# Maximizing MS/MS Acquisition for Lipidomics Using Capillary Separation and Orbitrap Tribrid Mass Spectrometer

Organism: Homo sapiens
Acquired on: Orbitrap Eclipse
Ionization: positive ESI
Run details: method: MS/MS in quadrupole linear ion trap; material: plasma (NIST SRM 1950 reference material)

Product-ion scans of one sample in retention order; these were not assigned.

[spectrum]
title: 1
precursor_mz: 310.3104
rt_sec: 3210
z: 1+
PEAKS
[56.9881 28]
[58.9810 68]
[59.9290 6]
[68.9680 12]
[70.9500 16]
[83.1120 7]
[88.0400 6]
[97.0691 27]
[101.0290 100]
[102.0880 8]
[108.9960 6]
[121.1190 7]
[122.9540 9]
[123.9390 9]
[135.0901 8]
[149.1211 6]
[219.1100 8]
[236.2190 6]
[253.2080 6]
[265.1371 15]
[275.1200 7]
[292.1351 7]

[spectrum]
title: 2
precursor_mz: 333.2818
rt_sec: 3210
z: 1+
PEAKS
[56.9861 23]
[58.9360 13]
[70.9800 43]
[77.0430 19]
[95.0210 36]
[97.0600 69]
[98.9980 35]
[109.1050 26]
[118.9640 73]
[121.0091 40]
[133.0390 75]
[149.1550 60]
[151.1580 14]
[165.1160 15]
[175.0181 18]
[196.9870 100]
[255.1760 35]
[263.2010 14]
[272.9090 16]
[273.2510 24]
[291.0610 20]
[318.0700 23]

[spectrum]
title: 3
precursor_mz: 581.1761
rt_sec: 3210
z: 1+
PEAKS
[123.0540 14]
[197.1040 38]
[215.0330 7]
[339.0800 7]
[353.1920 14]
[353.6700 44]
[354.1100 12]
[358.7910 7]
[381.8650 100]
[397.1550 10]
[397.6530 10]
[410.9021 24]
[411.2510 10]
[411.7390 8]
[412.1350 31]
[423.9150 91]
[438.7650 12]
[465.8540 42]
[497.8311 10]
[507.8660 13]
[508.2130 9]
[540.1290 19]

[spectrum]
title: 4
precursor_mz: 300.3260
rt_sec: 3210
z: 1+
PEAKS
[55.0170 22]
[56.8941 100]
[68.9200 28]
[80.9450 23]
[83.1030 26]
[84.9930 34]
[86.0240 45]
[88.0271 19]
[89.0830 24]
[95.0301 29]
[97.0770 46]
[111.0001 16]
[114.0450 19]
[123.0470 18]
[141.1430 14]
[210.8100 18]
[225.8770 21]
[240.1350 41]
[258.0181 18]
[281.9411 33]
[284.0031 21]
[285.7560 20]

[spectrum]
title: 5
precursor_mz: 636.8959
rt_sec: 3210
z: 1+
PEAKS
[313.3230 38]
[388.4010 45]
[401.7090 49]
[402.7360 94]
[416.0690 31]
[429.5100 30]
[430.6721 29]
[431.4030 52]
[445.0190 47]
[445.7280 75]
[460.3600 43]
[472.6851 51]
[473.7061 58]
[487.7760 32]
[502.2821 30]
[514.8370 100]
[541.0310 33]
[541.8310 69]
[542.2660 32]
[557.8670 29]
[569.8110 30]
[622.2731 58]

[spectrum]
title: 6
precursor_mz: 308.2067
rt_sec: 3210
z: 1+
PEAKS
[58.9850 10]
[72.9950 16]
[74.0551 6]
[81.0280 13]
[87.0480 7]
[95.1090 7]
[99.0521 19]
[100.0720 7]
[101.1211 100]
[107.1170 12]
[115.0870 21]
[120.9140 18]
[123.1311 6]
[133.1640 6]
[140.0571 7]
[178.2100 8]
[206.1350 8]
[213.0961 12]
[216.1260 7]
[217.0471 7]
[230.0991 7]
[252.1340 10]

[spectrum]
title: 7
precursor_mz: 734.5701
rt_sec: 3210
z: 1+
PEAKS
[102.1300 14]
[184.1340 100]
[185.0810 7]
[484.6940 5]
[551.8881 5]
[711.0301 6]

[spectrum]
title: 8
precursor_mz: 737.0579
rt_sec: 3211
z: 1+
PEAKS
[88.0690 21]
[102.1130 99]
[103.1011 29]
[356.4210 8]
[384.2821 7]
[384.7690 28]
[399.8271 7]
[400.7271 7]
[426.7810 31]
[442.0020 7]
[442.7440 9]
[468.8040 48]
[483.7701 19]
[484.7910 7]
[510.8950 72]
[525.8930 31]
[552.9340 100]
[553.3571 14]
[584.9641 14]
[585.3110 9]
[619.9580 10]
[658.9330 18]

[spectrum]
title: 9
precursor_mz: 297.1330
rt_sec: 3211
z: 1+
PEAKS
[54.9451 29]
[56.9741 33]
[68.9940 13]
[71.0710 10]
[74.9890 8]
[81.0240 15]
[83.0891 12]
[85.1041 10]
[90.9950 29]
[93.0620 12]
[97.0110 14]
[99.0630 5]
[109.1261 5]
[111.1420 6]
[133.0870 5]
[225.0430 39]
[225.9280 12]
[226.2350 10]
[227.0190 100]
[228.9230 16]
[281.0200 12]
[282.9590 15]

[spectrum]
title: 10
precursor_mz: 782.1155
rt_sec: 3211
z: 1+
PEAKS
[88.1100 22]
[184.0540 100]
[185.0030 7]
[555.0530 11]
[586.8220 4]

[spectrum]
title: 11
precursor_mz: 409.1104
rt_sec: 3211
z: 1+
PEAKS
[88.0850 6]
[101.0661 8]
[123.0080 4]
[228.9330 100]
[230.9601 6]
[270.7610 5]
[271.0941 77]
[279.1611 5]
[349.0850 8]
[352.8810 5]
[380.6841 5]
[391.4611 5]
[409.1130 68]

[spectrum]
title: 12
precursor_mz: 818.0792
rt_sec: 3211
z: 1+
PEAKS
[112.0301 21]
[124.9200 16]
[184.0000 63]
[299.0110 15]
[384.8060 45]
[400.7190 30]
[426.6530 34]
[468.6711 33]
[479.8351 22]
[484.8021 25]
[496.3380 17]
[510.9730 17]
[524.5930 15]
[525.8210 26]
[526.9821 27]
[537.9570 18]
[552.9790 100]
[584.9371 25]
[621.9641 19]
[701.1670 20]
[719.3791 23]
[757.9960 30]

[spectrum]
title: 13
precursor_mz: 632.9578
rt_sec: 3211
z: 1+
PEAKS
[357.3530 26]
[357.8380 98]
[372.4261 29]
[372.8250 34]
[383.8270 21]
[395.7500 24]
[396.1100 22]
[398.1611 34]
[399.7431 23]
[400.1390 24]
[423.6990 40]
[437.7861 17]
[438.6980 32]
[441.8451 38]
[456.4561 24]
[465.8351 100]
[480.7650 22]
[483.9400 36]
[507.7610 36]
[508.5950 24]
[523.0350 19]
[550.0310 74]

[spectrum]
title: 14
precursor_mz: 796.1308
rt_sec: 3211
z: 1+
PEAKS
[102.0750 100]
[103.0130 7]
[104.0960 5]
[184.1330 10]
[299.0560 4]
[401.0090 5]
[414.7580 6]
[428.7631 5]
[441.6991 4]
[468.0351 7]
[481.2870 11]
[487.0480 4]
[514.0580 6]
[526.6330 6]
[554.9540 8]
[556.0110 36]
[560.3590 9]
[587.9950 8]
[623.4690 5]
[657.5270 6]

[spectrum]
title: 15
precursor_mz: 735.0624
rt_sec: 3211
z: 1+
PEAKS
[74.0610 13]
[88.0900 34]
[102.0951 100]
[184.0320 9]
[354.9440 9]
[382.8290 13]
[440.0290 10]
[466.9060 24]
[469.9540 8]
[497.0320 11]
[508.9340 25]
[523.8730 31]
[535.0140 9]
[535.9340 8]
[550.9490 60]
[551.5860 9]
[554.1671 9]
[568.9951 9]
[582.8260 12]
[583.2030 10]
[594.3870 8]
[656.7670 9]

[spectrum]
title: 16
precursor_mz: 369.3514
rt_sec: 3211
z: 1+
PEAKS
[55.0250 5]
[56.9971 18]
[71.0920 23]
[73.0211 36]
[91.0780 28]
[101.1000 49]
[111.0421 75]
[129.0511 100]
[147.0621 41]
[148.9801 9]
[151.0020 4]
[167.0780 8]
[268.7090 4]
[285.0540 53]
[299.0040 6]
[301.0430 9]
[355.1110 18]
[357.7820 25]

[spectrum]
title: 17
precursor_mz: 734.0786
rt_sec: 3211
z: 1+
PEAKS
[87.9650 26]
[102.0630 100]
[184.1130 36]
[202.0211 7]
[358.6611 8]
[397.2771 12]
[424.0100 8]
[465.7910 11]
[467.4580 7]
[481.9680 20]
[485.8680 10]
[507.9181 9]
[512.1590 11]
[523.0421 10]
[526.8361 16]
[542.8880 12]
[549.9230 14]
[565.0211 8]
[589.7521 7]
[606.0180 10]
[716.2021 17]
[729.0251 17]

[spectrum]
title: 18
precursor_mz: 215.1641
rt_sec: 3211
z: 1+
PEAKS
[54.9700 33]
[56.9570 16]
[66.9751 10]
[71.0000 11]
[72.9540 13]
[81.0050 12]
[82.9870 15]
[94.9830 13]
[98.9970 9]
[100.0470 70]
[111.1221 10]
[121.0881 100]
[123.0171 14]
[127.1280 12]
[128.0170 44]
[141.0770 9]
[145.1120 11]
[154.9840 9]
[159.1240 15]
[169.0401 11]
[180.0771 35]
[187.2150 14]

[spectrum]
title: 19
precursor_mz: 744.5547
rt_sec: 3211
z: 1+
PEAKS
[151.1851 5]
[184.1300 100]
[413.6570 6]
[426.2320 5]
[442.7191 7]
[454.8910 5]
[455.4911 5]
[455.8711 5]
[469.7010 11]
[470.4030 5]
[470.9790 6]
[485.8770 6]
[496.7840 5]
[497.9210 6]
[511.9301 5]
[512.7260 5]
[513.0730 8]
[539.1170 4]
[539.9260 31]
[579.9230 5]
[603.5480 55]
[621.8660 23]

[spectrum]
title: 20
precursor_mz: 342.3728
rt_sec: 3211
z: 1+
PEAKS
[54.9651 23]
[56.9241 54]
[71.0330 33]
[72.0770 5]
[72.9190 14]
[74.0550 14]
[75.0981 7]
[84.1101 8]
[85.0560 9]
[91.0270 9]
[99.1001 100]
[100.0170 32]
[123.1090 11]
[157.1380 7]
[178.0650 6]
[240.1321 11]
[251.1550 11]
[255.8771 6]
[285.1600 7]
[299.8111 7]
[323.9290 9]
[338.1781 5]

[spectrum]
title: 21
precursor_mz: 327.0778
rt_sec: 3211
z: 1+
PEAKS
[56.9140 12]
[70.9351 9]
[72.9570 8]
[91.0570 15]
[98.9981 32]
[111.1330 4]
[154.0671 7]
[221.0870 88]
[225.0121 30]
[227.0510 4]
[232.9371 6]
[234.0530 8]
[239.1431 100]
[243.8781 13]
[252.0381 7]

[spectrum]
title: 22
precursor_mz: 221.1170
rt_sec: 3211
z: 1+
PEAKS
[56.9140 5]
[72.9400 96]
[73.9770 60]
[74.9140 4]
[81.0340 4]
[87.0220 9]
[88.0080 7]
[91.0240 100]
[92.0050 53]
[96.0461 7]
[134.9540 4]
[162.0610 9]
[165.8690 5]
[179.9971 8]
[193.9550 6]
[208.0900 6]

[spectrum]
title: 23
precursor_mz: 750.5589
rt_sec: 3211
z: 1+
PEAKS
[88.0690 23]
[102.1030 6]
[184.1080 100]
[361.2750 11]
[392.2010 9]

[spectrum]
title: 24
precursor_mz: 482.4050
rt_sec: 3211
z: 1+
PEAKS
[57.0640 55]
[68.9630 23]
[70.9510 19]
[88.0250 50]
[88.9810 90]
[102.0080 53]
[133.0090 96]
[141.8670 20]
[148.9960 25]
[177.1460 21]
[247.0130 18]
[283.1250 100]
[354.8151 45]
[356.6580 24]
[370.6730 29]
[381.1490 17]
[398.6660 27]
[422.1240 16]
[426.8681 23]
[429.0361 22]
[464.5010 38]
[465.4810 51]

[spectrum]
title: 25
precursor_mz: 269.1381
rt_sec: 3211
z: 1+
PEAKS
[54.9050 47]
[55.8900 6]
[56.9400 39]
[69.0990 6]
[70.0771 5]
[70.9410 15]
[83.0160 6]
[88.0820 13]
[96.9230 6]
[99.0900 100]
[100.0470 76]
[102.8730 5]
[138.8861 6]
[147.0190 7]
[154.0241 15]
[158.1421 23]
[167.9650 11]
[210.0190 6]
[228.1790 10]
[235.0401 6]
[251.8180 5]
[253.2420 7]

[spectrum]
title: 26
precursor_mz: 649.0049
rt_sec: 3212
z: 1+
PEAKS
[356.8661 74]
[372.0421 52]
[380.6850 28]
[398.7550 30]
[399.0950 70]
[413.9220 36]
[439.7250 35]
[440.1871 34]
[440.8580 96]
[454.7820 31]
[455.7041 52]
[482.7350 46]
[486.9170 32]
[497.8251 41]
[499.1311 30]
[521.8250 83]
[525.1011 32]
[538.9551 49]
[549.0181 100]
[554.1720 39]
[567.0250 31]
[581.0301 27]

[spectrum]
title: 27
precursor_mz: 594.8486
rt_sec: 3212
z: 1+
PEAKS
[311.2261 49]
[356.9810 52]
[383.8170 30]
[385.0110 29]
[400.9230 59]
[428.7961 100]
[434.9571 31]
[442.6631 33]
[443.5320 31]
[443.8330 26]
[456.8170 28]
[457.6860 31]
[470.5320 44]
[471.0990 66]
[482.8130 42]
[484.9480 45]
[485.5200 36]
[498.7670 74]
[511.2810 29]
[512.8441 47]
[513.2690 35]
[577.2321 30]

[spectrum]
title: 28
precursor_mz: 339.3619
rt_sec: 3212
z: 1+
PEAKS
[54.9850 31]
[57.0100 93]
[66.9450 21]
[69.0001 66]
[71.0210 50]
[72.0290 21]
[81.0690 45]
[83.0910 81]
[85.0540 35]
[85.9761 18]
[94.9981 40]
[97.0720 100]
[100.0560 21]
[108.9661 22]
[111.0191 43]
[114.0420 27]
[121.0540 28]
[122.9941 21]
[135.1201 25]
[149.1531 23]
[304.2300 59]
[322.1260 57]

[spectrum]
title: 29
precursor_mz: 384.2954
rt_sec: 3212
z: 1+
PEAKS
[56.8900 24]
[58.8970 100]
[84.9510 11]
[95.0000 15]
[97.0131 14]
[117.1430 16]
[123.0031 8]
[154.9870 9]
[197.2270 17]
[198.0540 8]
[213.0760 12]
[213.9810 17]
[233.1950 14]
[261.2191 8]
[289.0311 19]
[321.2620 17]
[331.1390 9]
[337.9310 10]
[338.4040 54]
[349.0470 15]
[356.8811 50]
[367.4090 12]

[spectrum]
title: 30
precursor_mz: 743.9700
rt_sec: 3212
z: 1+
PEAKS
[384.8611 11]
[399.8231 8]
[400.8760 12]
[412.7520 46]
[426.9390 8]
[427.9840 15]
[428.9441 8]
[441.7920 8]
[454.7501 48]
[468.7661 8]
[469.7331 22]
[483.5220 8]
[484.0060 7]
[496.8560 59]
[510.8741 9]
[511.8530 70]
[525.6880 8]
[526.0410 16]
[538.9351 100]
[579.0230 8]
[620.8621 94]
[743.9780 50]
